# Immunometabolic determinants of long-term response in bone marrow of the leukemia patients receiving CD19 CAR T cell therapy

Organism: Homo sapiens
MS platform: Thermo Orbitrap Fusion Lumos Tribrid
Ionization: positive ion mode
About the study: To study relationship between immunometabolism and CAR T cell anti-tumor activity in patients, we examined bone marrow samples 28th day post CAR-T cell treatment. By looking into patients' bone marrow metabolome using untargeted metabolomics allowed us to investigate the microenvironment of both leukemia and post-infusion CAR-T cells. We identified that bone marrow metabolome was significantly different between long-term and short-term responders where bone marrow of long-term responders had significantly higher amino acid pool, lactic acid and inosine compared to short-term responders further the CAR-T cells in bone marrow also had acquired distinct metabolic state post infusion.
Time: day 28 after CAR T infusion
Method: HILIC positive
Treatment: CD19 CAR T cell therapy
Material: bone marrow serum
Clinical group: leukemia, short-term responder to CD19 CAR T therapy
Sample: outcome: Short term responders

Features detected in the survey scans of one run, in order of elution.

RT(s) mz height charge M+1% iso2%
392 130.065 4.1e5 - - -
392 210.050 3.6e5 - - -
392 496.340 3.4e5 1 31 -
392 145.084 3.3e5 - - -
392 168.086 3.2e5 - - -
392 143.073 2.7e5 - - -
392 308.148 2.7e5 - - -
392 130.086 2.5e5 - - -
392 144.023 2.5e5 - - -
392 142.065 2.5e5 - - -
392 125.004 1.9e5 - - -
392 157.076 1.8e5 - - -
392 102.046 1.7e5 - - -
392 297.006 5.0e5 - - -
393 199.001 1.1e6 - - -
393 266.139 2.8e5 - - -
393 121.078 2.2e5 - - -
393 445.177 1.8e5 - - -
394 87.100 7.2e5 - - -
394 255.091 2.2e5 - - -
394 220.133 1.8e5 - - -
394 139.050 1.2e6 - - -
394 167.074 1.2e6 - - -
394 252.020 6.9e5 - - -
394 200.997 4.2e5 - - -
394 163.054 3.0e5 - - -
394 554.905 2.5e5 - - -
394 230.186 2.0e5 - - -
394 226.180 1.9e5 - - -
395 202.119 1.9e6 1 10 -
395 324.058 1.5e6 1 14 9
395 80.131 6.8e5 - - -
395 301.061 3.9e5 1 23 -
395 352.053 3.7e5 - - -
395 248.043 2.5e5 - - -
395 80.049 2.1e5 - - -
395 121.157 1.9e5 - - -
395 374.035 1.6e6 1 18 11
395 368.048 8.7e5 1 17 -
395 390.009 4.2e5 - - -
